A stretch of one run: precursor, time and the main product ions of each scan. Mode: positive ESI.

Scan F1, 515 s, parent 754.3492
355.069 : 100, 103.076 : 51, 285.009 : 47, 91.058 : 43, 356.070 : 37, 147.101 : 14, 373.080 : 14, 357.068 : 13, 286.010 : 11, 89.060 : 9, 268.978 : 9, 303.020 : 8, 309.278 : 7, 374.081 : 6, 133.086 : 6, 754.350 : 4, 287.008 : 4, 104.079 : 3, 147.047 : 3, 93.037 : 2, 269.979 : 2, 95.016 : 2, 304.021 : 2, 92.056 : 2, 177.094 : 2, 375.077 : 2, 225.043 : 2, 310.282 : 2

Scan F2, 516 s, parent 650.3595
103.076 : 100, 147.101 : 25, 225.043 : 21, 237.079 : 13, 207.087 : 6, 255.089 : 5, 104.079 : 5, 281.105 : 5, 89.060 : 5, 181.071 : 4, 91.058 : 4, 226.043 : 4, 147.047 : 4, 251.113 : 4, 115.075 : 3, 650.359 : 3, 227.022 : 3, 191.073 : 3, 159.101 : 3, 249.079 : 3, 133.086 : 3, 238.079 : 3, 95.016 : 2, 87.044 : 2, 195.050 : 2, 123.080 : 2, 241.074 : 2, 295.103 : 2

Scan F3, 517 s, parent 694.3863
103.076 : 100, 147.101 : 27, 225.043 : 24, 237.079 : 10, 147.047 : 9, 89.060 : 5, 694.385 : 5, 255.090 : 5, 226.043 : 5, 104.079 : 5, 91.058 : 4, 251.112 : 4, 207.086 : 4, 191.073 : 4, 159.101 : 4, 281.105 : 4, 133.086 : 3, 249.079 : 3, 227.022 : 3, 115.075 : 3, 181.071 : 3, 195.050 : 3, 87.045 : 3, 295.104 : 2, 313.114 : 2, 95.016 : 2, 238.079 : 2, 241.074 : 2

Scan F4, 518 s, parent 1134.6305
103.076 : 100, 147.101 : 28, 299.061 : 11, 207.087 : 6, 147.047 : 6, 237.079 : 6, 181.071 : 5, 104.079 : 5, 225.043 : 4, 251.113 : 4, 89.060 : 4, 167.056 : 3, 191.073 : 3, 87.045 : 3, 95.016 : 3, 115.076 : 3, 133.086 : 3, 159.101 : 3, 300.063 : 3, 117.091 : 2, 255.090 : 2, 447.347 : 2, 195.050 : 2, 325.076 : 2, 263.113 : 2, 249.080 : 2, 148.105 : 2, 169.037 : 2

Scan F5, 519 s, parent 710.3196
355.070 : 100, 103.076 : 52, 91.058 : 47, 285.009 : 46, 356.070 : 37, 309.278 : 29, 373.080 : 15, 147.101 : 14, 357.068 : 13, 286.010 : 11, 89.060 : 9, 268.978 : 8, 303.020 : 8, 310.282 : 6, 374.081 : 6, 133.086 : 6, 287.008 : 3, 104.079 : 3, 177.094 : 3, 147.047 : 3, 710.325 : 3, 123.081 : 3, 133.068 : 3, 304.020 : 2, 375.078 : 2, 95.016 : 2, 93.037 : 2, 225.043 : 2

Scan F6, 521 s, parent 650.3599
103.076 : 100, 147.101 : 24, 225.043 : 21, 237.079 : 13, 207.087 : 6, 91.058 : 6, 255.090 : 5, 104.079 : 5, 281.105 : 5, 89.060 : 4, 181.071 : 4, 226.043 : 4, 251.113 : 4, 147.047 : 4, 115.076 : 3, 159.102 : 3, 238.080 : 3, 227.022 : 3, 191.073 : 3, 249.079 : 3, 650.358 : 3, 195.050 : 3, 87.045 : 2, 133.086 : 2, 95.016 : 2, 313.113 : 2, 295.103 : 2, 241.074 : 2

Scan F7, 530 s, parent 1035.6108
1035.612 : 100, 103.076 : 38, 147.101 : 9, 857.477 : 8, 683.434 : 8, 89.060 : 5, 348.180 : 4, 858.481 : 4, 665.422 : 3, 133.086 : 3, 684.444 : 3, 147.047 : 2, 155.072 : 2, 95.016 : 2, 225.046 : 2, 949.525 : 2, 87.045 : 2, 271.155 : 2, 406.193 : 2, 104.080 : 2, 349.190 : 1, 507.255 : 1, 463.223 : 1, 91.058 : 1, 666.436 : 1, 397.215 : 1, 195.053 : 1, 217.110 : 1

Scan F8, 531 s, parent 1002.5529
103.076 : 100, 147.101 : 26, 299.061 : 11, 237.079 : 5, 104.079 : 5, 147.047 : 5, 181.071 : 4, 89.060 : 4, 225.043 : 4, 207.087 : 4, 251.113 : 3, 167.055 : 3, 300.061 : 3, 133.086 : 2, 87.045 : 2, 95.016 : 2, 148.105 : 2, 191.073 : 2, 115.075 : 2, 255.090 : 2, 117.091 : 2, 385.117 : 2, 195.050 : 2, 91.058 : 2, 159.102 : 2, 163.060 : 2, 447.347 : 2, 227.022 : 1

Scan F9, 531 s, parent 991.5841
991.586 : 100, 103.076 : 51, 147.101 : 11, 813.450 : 11, 639.408 : 10, 348.181 : 7, 89.060 : 7, 814.454 : 6, 621.398 : 4, 640.413 : 4, 147.047 : 4, 95.016 : 3, 104.079 : 3, 155.070 : 3, 905.476 : 3, 406.186 : 3, 133.086 : 3, 225.043 : 3, 87.045 : 2, 463.222 : 2, 906.497 : 2, 553.308 : 2, 91.059 : 2, 349.190 : 2, 551.285 : 2, 420.210 : 1, 727.364 : 1, 111.044 : 1

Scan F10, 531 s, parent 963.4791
963.480 : 100, 103.076 : 66, 147.102 : 15, 89.060 : 8, 95.016 : 5, 147.047 : 4, 104.079 : 4, 225.043 : 3, 133.086 : 3, 155.070 : 3, 91.058 : 2, 299.062 : 2, 87.045 : 2, 285.008 : 2, 167.055 : 2, 117.091 : 2, 191.074 : 1, 115.076 : 1, 148.105 : 1, 145.068 : 1, 181.071 : 1, 177.112 : 1, 344.978 : 1, 227.023 : 1

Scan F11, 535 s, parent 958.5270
103.076 : 100, 147.101 : 23, 299.061 : 11, 104.079 : 5, 237.079 : 5, 181.071 : 5, 225.043 : 4, 89.060 : 4, 147.047 : 4, 207.087 : 4, 167.055 : 3, 95.016 : 3, 300.062 : 3, 251.113 : 2, 133.086 : 2, 255.090 : 2, 87.045 : 2, 191.073 : 2, 159.102 : 2, 115.076 : 2, 91.058 : 2, 385.117 : 2, 117.091 : 2, 148.105 : 2, 195.050 : 2, 227.022 : 1, 325.077 : 1, 447.348 : 1

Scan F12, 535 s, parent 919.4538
919.454 : 100, 103.076 : 83, 147.101 : 18, 89.060 : 8, 95.016 : 7, 147.047 : 6, 133.086 : 6, 104.079 : 5, 225.043 : 5, 87.044 : 4, 299.062 : 3, 91.058 : 3, 155.070 : 3, 117.091 : 3, 285.009 : 2, 447.349 : 2, 207.087 : 2, 191.074 : 2, 359.029 : 2, 148.105 : 2, 177.113 : 1, 145.068 : 1, 167.056 : 1, 165.058 : 1, 195.051 : 1, 189.094 : 1, 227.022 : 1, 181.071 : 1

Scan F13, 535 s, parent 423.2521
359.209 : 100, 189.006 : 92, 174.990 : 76, 377.219 : 66, 173.011 : 52, 177.008 : 51, 203.021 : 35, 361.205 : 31, 341.199 : 30, 103.076 : 29, 158.995 : 29, 116.972 : 28, 145.016 : 26, 131.000 : 25, 360.211 : 25, 185.011 : 24, 191.004 : 24, 395.230 : 23, 187.029 : 23, 116.985 : 23, 379.215 : 22, 181.055 : 21, 176.988 : 20, 191.024 : 20, 199.026 : 20, 195.068 : 18, 378.222 : 17, 170.995 : 16

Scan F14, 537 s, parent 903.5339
903.533 : 100, 103.076 : 48, 147.101 : 10, 725.398 : 9, 551.354 : 8, 348.181 : 8, 89.060 : 6, 726.401 : 4, 147.047 : 4, 95.016 : 4, 533.345 : 3, 133.086 : 3, 104.079 : 3, 552.358 : 3, 155.070 : 2, 817.425 : 2, 87.044 : 2, 406.187 : 2, 463.220 : 2, 349.185 : 2, 225.042 : 2, 117.091 : 2, 91.058 : 2, 818.430 : 1, 167.055 : 1, 148.105 : 1, 285.009 : 1, 447.348 : 1

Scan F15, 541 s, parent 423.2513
189.005 : 100, 359.209 : 99, 174.990 : 73, 377.219 : 70, 173.011 : 52, 177.008 : 50, 341.198 : 34, 203.021 : 32, 361.211 : 30, 116.973 : 30, 158.995 : 29, 395.230 : 26, 187.029 : 26, 103.076 : 26, 116.986 : 25, 360.211 : 25, 379.215 : 22, 191.004 : 22, 145.018 : 22, 199.026 : 21, 185.011 : 21, 181.055 : 19, 131.000 : 19, 378.222 : 19, 191.024 : 18, 176.988 : 17, 195.068 : 17, 358.212 : 16

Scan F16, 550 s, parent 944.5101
103.076 : 100, 147.101 : 25, 299.061 : 19, 167.055 : 18, 89.060 : 12, 147.047 : 9, 133.086 : 7, 225.043 : 6, 300.062 : 5, 149.045 : 5, 104.080 : 5, 87.045 : 5, 95.016 : 4, 117.091 : 4, 369.121 : 3, 91.058 : 3, 159.102 : 3, 115.076 : 3, 191.073 : 3, 944.510 : 3, 195.050 : 3, 237.079 : 2, 447.347 : 2, 168.056 : 2, 301.060 : 2, 177.112 : 2, 207.087 : 2, 165.058 : 2

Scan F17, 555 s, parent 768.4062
103.076 : 100, 147.101 : 26, 299.061 : 13, 167.055 : 12, 147.047 : 9, 237.079 : 6, 225.043 : 5, 104.079 : 5, 89.060 : 5, 311.097 : 4, 149.045 : 4, 191.073 : 4, 300.062 : 3, 115.076 : 3, 159.101 : 3, 207.087 : 3, 251.113 : 3, 768.405 : 3, 133.086 : 3, 95.016 : 3, 87.045 : 3, 181.071 : 3, 91.058 : 2, 255.090 : 2, 117.091 : 2, 195.050 : 2, 148.105 : 2, 369.121 : 2

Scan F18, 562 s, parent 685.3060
685.307 : 100, 103.076 : 49, 147.101 : 11, 403.230 : 8, 89.060 : 7, 95.016 : 5, 147.047 : 5, 133.086 : 5, 225.043 : 3, 104.079 : 3, 91.058 : 3, 299.062 : 3, 270.315 : 3, 145.068 : 2, 309.278 : 2, 404.234 : 2, 87.045 : 2, 167.055 : 2, 285.009 : 2, 359.028 : 2, 447.346 : 2, 117.091 : 1, 189.093 : 1, 191.074 : 1, 169.035 : 1, 195.051 : 1, 177.113 : 1, 227.023 : 1

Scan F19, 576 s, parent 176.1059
135.079 : 100, 176.106 : 73, 134.071 : 60, 82.053 : 47, 95.061 : 31, 94.053 : 19, 136.086 : 15, 135.067 : 14, 108.069 : 13, 161.082 : 12, 93.045 : 10, 120.056 : 9, 122.071 : 8, 153.089 : 7, 136.074 : 7, 83.061 : 6, 137.082 : 6, 110.072 : 5, 109.077 : 5, 149.082 : 5, 107.061 : 4, 148.087 : 4, 96.069 : 4, 108.057 : 4, 137.095 : 4, 81.045 : 4, 97.076 : 3, 83.056 : 3

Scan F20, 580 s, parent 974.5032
103.076 : 100, 147.101 : 26, 239.095 : 19, 299.061 : 11, 147.047 : 10, 89.060 : 9, 167.055 : 8, 91.058 : 5, 104.080 : 5, 133.086 : 5, 95.016 : 4, 225.043 : 4, 87.045 : 4, 115.076 : 4, 117.091 : 4, 191.073 : 4, 237.079 : 4, 159.102 : 3, 240.100 : 3, 285.010 : 3, 221.088 : 3, 195.050 : 3, 974.503 : 3, 149.045 : 2, 355.069 : 2, 300.063 : 2, 447.347 : 2, 311.103 : 2

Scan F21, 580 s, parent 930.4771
103.076 : 100, 147.101 : 25, 239.095 : 16, 299.061 : 11, 147.047 : 10, 89.060 : 8, 167.055 : 7, 91.058 : 5, 104.079 : 4, 191.073 : 4, 133.086 : 4, 237.079 : 4, 95.016 : 4, 117.091 : 4, 115.076 : 4, 87.045 : 4, 225.043 : 4, 159.102 : 3, 195.050 : 3, 240.095 : 3, 930.476 : 3, 221.085 : 3, 285.009 : 3, 149.045 : 3, 300.062 : 3, 355.070 : 2, 447.346 : 2, 311.097 : 2

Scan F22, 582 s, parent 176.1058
135.079 : 100, 176.106 : 72, 134.071 : 58, 82.053 : 38, 95.061 : 26, 94.053 : 18, 136.086 : 14, 108.069 : 10, 161.082 : 10, 93.045 : 9, 120.056 : 8, 153.090 : 8, 136.074 : 7, 122.071 : 7, 110.072 : 6, 137.082 : 5, 83.061 : 5, 149.082 : 5, 109.077 : 4, 148.087 : 4, 81.045 : 4, 108.057 : 4, 107.061 : 4, 97.077 : 3, 137.094 : 3, 96.069 : 3, 150.102 : 3, 109.040 : 2

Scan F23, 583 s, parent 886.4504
103.076 : 100, 147.101 : 23, 239.095 : 14, 299.061 : 10, 147.047 : 10, 167.055 : 7, 89.060 : 6, 91.058 : 5, 104.079 : 4, 237.079 : 4, 225.043 : 4, 191.073 : 4, 95.016 : 4, 115.076 : 4, 133.086 : 3, 240.095 : 3, 87.044 : 3, 117.091 : 3, 159.101 : 3, 886.450 : 3, 221.085 : 3, 195.050 : 3, 311.097 : 2, 300.062 : 2, 285.009 : 2, 149.045 : 2, 355.070 : 2, 249.079 : 2

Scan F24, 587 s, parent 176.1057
135.079 : 100, 176.106 : 65, 134.071 : 51, 82.053 : 34, 95.061 : 22, 94.053 : 15, 136.086 : 11, 108.068 : 9, 161.082 : 9, 93.045 : 8, 153.090 : 8, 120.056 : 7, 122.071 : 6, 136.074 : 5, 137.082 : 5, 110.072 : 4, 83.061 : 4, 149.082 : 4, 97.077 : 4, 109.077 : 3, 148.087 : 3, 108.057 : 3, 107.061 : 3, 96.069 : 3, 137.095 : 3, 81.045 : 3, 150.102 : 3, 109.040 : 2

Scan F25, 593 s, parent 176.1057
135.079 : 100, 176.106 : 65, 134.071 : 60, 82.053 : 39, 95.061 : 24, 94.053 : 20, 108.069 : 12, 136.086 : 12, 161.082 : 10, 93.045 : 9, 120.056 : 8, 153.090 : 7, 122.071 : 6, 136.074 : 5, 83.061 : 5, 137.082 : 4, 110.072 : 4, 149.082 : 4, 109.077 : 3, 97.077 : 3, 148.087 : 3, 81.045 : 3, 108.057 : 3, 96.069 : 3, 107.061 : 3, 137.095 : 2, 109.040 : 2, 150.103 : 2

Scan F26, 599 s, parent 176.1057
135.079 : 100, 176.106 : 58, 134.071 : 57, 82.053 : 31, 95.061 : 21, 94.053 : 19, 136.086 : 12, 108.068 : 10, 93.045 : 9, 161.082 : 8, 120.056 : 7, 153.089 : 6, 136.074 : 5, 122.071 : 5, 137.082 : 5, 110.072 : 5, 83.061 : 4, 149.082 : 4, 97.076 : 4, 109.077 : 4, 96.069 : 3, 148.087 : 3, 137.094 : 3, 107.061 : 3, 108.057 : 3, 81.045 : 2, 150.103 : 2, 109.040 : 2

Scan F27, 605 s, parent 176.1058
135.079 : 100, 176.106 : 64, 134.071 : 53, 82.053 : 32, 95.061 : 23, 94.053 : 17, 136.086 : 14, 108.068 : 10, 161.082 : 10, 93.045 : 9, 153.090 : 8, 120.056 : 7, 136.074 : 7, 122.071 : 6, 137.082 : 5, 83.061 : 5, 149.082 : 5, 110.072 : 4, 109.077 : 4, 97.077 : 4, 148.087 : 4, 96.069 : 4, 137.095 : 3, 108.057 : 3, 150.102 : 3, 81.045 : 3, 107.061 : 3, 109.040 : 3

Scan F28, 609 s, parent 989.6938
989.689 : 100, 103.076 : 91, 147.101 : 19, 89.060 : 9, 253.216 : 7, 133.086 : 5, 104.079 : 5, 95.016 : 5, 147.047 : 5, 307.263 : 5, 225.043 : 5, 87.045 : 4, 91.058 : 4, 903.578 : 3, 117.091 : 3, 299.062 : 2, 447.349 : 2, 195.051 : 2, 148.105 : 2, 167.056 : 2, 181.071 : 2, 904.583 : 2, 191.074 : 2, 169.035 : 2, 255.231 : 1, 95.086 : 1, 237.079 : 1, 359.029 : 1

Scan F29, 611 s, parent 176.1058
135.079 : 100, 176.106 : 66, 134.071 : 57, 82.053 : 36, 95.061 : 25, 94.053 : 17, 136.086 : 13, 161.082 : 11, 108.068 : 10, 93.045 : 9, 153.089 : 8, 120.056 : 7, 122.071 : 6, 136.074 : 6, 137.082 : 5, 83.061 : 5, 110.072 : 5, 149.082 : 4, 148.087 : 4, 97.076 : 4, 109.077 : 4, 96.069 : 3, 107.061 : 3, 150.102 : 3, 108.057 : 3, 81.045 : 3, 137.094 : 3, 109.040 : 3

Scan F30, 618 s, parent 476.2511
200.237 : 100, 155.070 : 62, 433.207 : 50, 201.243 : 25, 173.081 : 17, 217.110 : 12, 389.186 : 11, 434.217 : 10, 156.076 : 8, 111.045 : 8, 127.077 : 3, 130.160 : 2, 90.978 : 2, 369.412 : 2, 157.978 : 2, 89.061 : 2

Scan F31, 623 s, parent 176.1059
135.079 : 100, 176.106 : 69, 134.071 : 53, 82.053 : 40, 95.061 : 26, 94.053 : 17, 136.086 : 14, 161.082 : 11, 108.068 : 10, 93.045 : 9, 120.056 : 8, 136.074 : 8, 153.090 : 7, 122.071 : 7, 137.082 : 6, 110.072 : 5, 149.082 : 5, 109.077 : 5, 83.061 : 5, 97.077 : 4, 96.069 : 4, 150.103 : 4, 148.087 : 4, 137.095 : 3, 107.061 : 3, 108.057 : 3, 81.045 : 3, 160.086 : 3

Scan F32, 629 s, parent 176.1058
135.079 : 100, 176.106 : 60, 134.071 : 59, 82.053 : 34, 95.061 : 26, 94.053 : 19, 136.086 : 14, 93.045 : 10, 108.068 : 10, 161.082 : 10, 120.056 : 7, 153.089 : 7, 136.074 : 7, 122.071 : 6, 137.082 : 6, 149.082 : 5, 83.061 : 5, 110.072 : 5, 109.077 : 5, 97.076 : 4, 148.087 : 4, 137.094 : 4, 107.061 : 3, 108.056 : 3, 150.102 : 3, 81.045 : 3, 96.069 : 3, 160.087 : 3

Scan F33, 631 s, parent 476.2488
200.237 : 100, 155.070 : 69, 433.206 : 49, 201.244 : 22, 173.083 : 20, 217.107 : 17, 434.218 : 14, 111.046 : 9, 389.184 : 7, 156.075 : 4, 90.978 : 3, 85.077 : 3, 116.144 : 3, 112.088 : 3, 129.056 : 2, 89.061 : 2, 404.492 : 2, 164.043 : 2

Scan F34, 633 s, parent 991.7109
991.705 : 100, 103.076 : 62, 253.216 : 34, 309.278 : 32, 255.231 : 19, 281.247 : 12, 147.102 : 12, 89.060 : 7, 307.268 : 7, 81.070 : 5, 133.086 : 4, 95.086 : 4, 95.016 : 3, 225.043 : 3, 905.599 : 3, 147.049 : 3, 87.045 : 3, 254.224 : 3, 104.080 : 3, 310.287 : 2, 91.059 : 2, 83.087 : 2, 906.618 : 2, 309.246 : 2, 97.103 : 2, 117.092 : 2, 256.237 : 2, 167.058 : 2

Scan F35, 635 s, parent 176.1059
135.079 : 100, 134.071 : 62, 176.106 : 59, 82.053 : 35, 95.061 : 26, 94.053 : 21, 136.086 : 14, 108.068 : 12, 93.045 : 10, 161.082 : 10, 120.056 : 7, 153.090 : 7, 136.074 : 7, 137.082 : 6, 122.071 : 6, 110.072 : 5, 83.061 : 5, 149.082 : 5, 109.077 : 4, 148.087 : 4, 97.076 : 4, 137.094 : 3, 107.061 : 3, 150.102 : 3, 96.069 : 3, 81.045 : 3, 108.057 : 3, 160.086 : 3

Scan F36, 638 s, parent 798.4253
103.076 : 100, 147.101 : 20, 89.060 : 10, 95.016 : 8, 147.047 : 7, 133.086 : 7, 91.058 : 6, 299.061 : 5, 104.079 : 5, 225.043 : 5, 87.045 : 4, 167.056 : 3, 359.034 : 3, 145.070 : 3, 117.092 : 2, 309.284 : 2, 227.025 : 2, 226.046 : 2, 195.053 : 2, 447.354 : 2, 191.076 : 2, 237.082 : 2, 285.013 : 2, 319.175 : 2, 148.106 : 2, 115.076 : 1, 169.036 : 1, 300.065 : 1

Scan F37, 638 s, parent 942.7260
309.278 : 100, 103.076 : 42, 310.282 : 21, 147.101 : 8, 89.060 : 8, 291.232 : 6, 942.721 : 5, 247.206 : 5, 133.086 : 4, 85.102 : 4, 87.045 : 4, 95.086 : 4, 121.065 : 3, 81.071 : 3, 83.086 : 3, 147.081 : 3, 147.049 : 3, 299.061 : 2, 95.016 : 2, 121.101 : 2, 109.102 : 2, 104.080 : 2, 97.102 : 2, 225.046 : 2, 353.310 : 2, 359.035 : 2, 91.059 : 2, 117.093 : 2

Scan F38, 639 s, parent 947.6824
947.678 : 100, 103.076 : 79, 253.215 : 16, 147.102 : 15, 309.278 : 14, 255.231 : 8, 89.060 : 8, 95.017 : 5, 307.264 : 5, 147.047 : 5, 133.086 : 4, 91.058 : 4, 281.252 : 4, 225.042 : 4, 104.080 : 4, 861.586 : 3, 87.045 : 3, 299.066 : 3, 117.092 : 2, 95.087 : 2, 319.178 : 2, 167.057 : 2, 285.013 : 2, 115.077 : 2, 195.053 : 2, 237.082 : 2, 145.069 : 2, 181.072 : 1

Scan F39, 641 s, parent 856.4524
103.076 : 100, 147.102 : 20, 309.278 : 14, 310.282 : 11, 89.060 : 8, 91.058 : 7, 299.061 : 6, 225.043 : 6, 147.047 : 6, 133.088 : 6, 104.080 : 6, 95.017 : 4, 87.045 : 4, 359.035 : 3, 167.058 : 3, 237.083 : 3, 195.053 : 2, 447.355 : 2, 148.106 : 2, 285.013 : 2, 181.073 : 2, 107.053 : 1, 191.076 : 1, 169.037 : 1, 115.076 : 1, 117.092 : 1, 207.089 : 1, 419.001 : 1

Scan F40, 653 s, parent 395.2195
331.177 : 100, 189.006 : 95, 349.188 : 86, 174.990 : 78, 173.011 : 53, 177.008 : 49, 116.973 : 43, 367.198 : 36, 333.172 : 32, 158.997 : 28, 203.024 : 27, 187.029 : 27, 176.987 : 27, 350.191 : 25, 191.002 : 25, 351.191 : 25, 181.052 : 24, 334.818 : 24, 145.018 : 23, 191.024 : 22, 185.011 : 21, 131.000 : 20, 116.986 : 19, 209.086 : 19, 313.172 : 18, 332.187 : 18, 179.003 : 17, 199.029 : 16

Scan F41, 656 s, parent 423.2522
189.006 : 100, 359.208 : 97, 174.990 : 77, 377.220 : 76, 116.972 : 66, 173.013 : 58, 177.005 : 51, 328.818 : 42, 203.021 : 40, 255.883 : 34, 158.997 : 31, 187.026 : 31, 360.210 : 29, 191.004 : 28, 361.212 : 27, 199.029 : 26, 341.204 : 26, 116.986 : 25, 395.237 : 25, 330.822 : 25, 384.816 : 23, 195.071 : 22, 176.988 : 22, 378.229 : 22, 131.002 : 21, 379.223 : 20, 191.024 : 20, 145.018 : 19

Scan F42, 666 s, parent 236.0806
213.922 : 100, 236.080 : 69, 155.070 : 54, 201.926 : 26, 169.933 : 26, 163.028 : 25, 183.915 : 24, 203.938 : 23, 214.086 : 18, 231.937 : 15, 173.081 : 13, 84.960 : 10, 219.937 : 9, 111.044 : 8, 214.922 : 8, 159.067 : 8, 181.065 : 8, 181.038 : 7, 228.912 : 7, 113.965 : 7, 155.977 : 6, 193.100 : 6, 185.931 : 6, 159.035 : 5, 229.078 : 5, 172.059 : 5, 83.050 : 5, 111.082 : 5

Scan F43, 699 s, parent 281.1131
219.076 : 100, 237.087 : 42, 253.880 : 38, 89.060 : 35, 231.899 : 32, 107.071 : 28, 236.882 : 27, 259.898 : 26, 208.883 : 25, 193.097 : 24, 175.051 : 23, 226.894 : 23, 220.083 : 16, 147.057 : 15, 241.887 : 13, 254.889 : 11, 213.889 : 6, 257.879 : 6, 197.893 : 6, 113.965 : 5, 238.093 : 5, 249.913 : 5, 180.890 : 4, 235.880 : 4, 215.905 : 4, 218.871 : 4, 131.975 : 4, 263.910 : 3

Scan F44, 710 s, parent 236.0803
213.922 : 100, 201.922 : 24, 169.933 : 23, 203.938 : 21, 183.912 : 18, 231.937 : 17, 236.084 : 14, 219.933 : 10, 155.070 : 10, 214.926 : 8, 185.928 : 6, 163.030 : 4, 173.084 : 4, 186.938 : 3, 213.894 : 3, 214.089 : 3, 111.046 : 3, 195.915 : 2, 193.100 : 2, 181.065 : 2, 156.076 : 2, 181.040 : 2, 170.935 : 2, 202.925 : 2, 155.976 : 2, 129.056 : 2, 184.914 : 1

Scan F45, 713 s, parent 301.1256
301.125 : 100, 224.898 : 26, 251.889 : 23, 206.891 : 19, 254.852 : 13, 178.894 : 7, 277.868 : 6, 269.853 : 6, 213.908 : 6, 195.898 : 6, 250.848 : 4, 120.877 : 4, 268.853 : 4, 84.961 : 3, 239.888 : 3, 226.897 : 3, 183.200 : 3, 130.880 : 3

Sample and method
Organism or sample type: Homo sapiens
Mass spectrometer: Q Exactive
Study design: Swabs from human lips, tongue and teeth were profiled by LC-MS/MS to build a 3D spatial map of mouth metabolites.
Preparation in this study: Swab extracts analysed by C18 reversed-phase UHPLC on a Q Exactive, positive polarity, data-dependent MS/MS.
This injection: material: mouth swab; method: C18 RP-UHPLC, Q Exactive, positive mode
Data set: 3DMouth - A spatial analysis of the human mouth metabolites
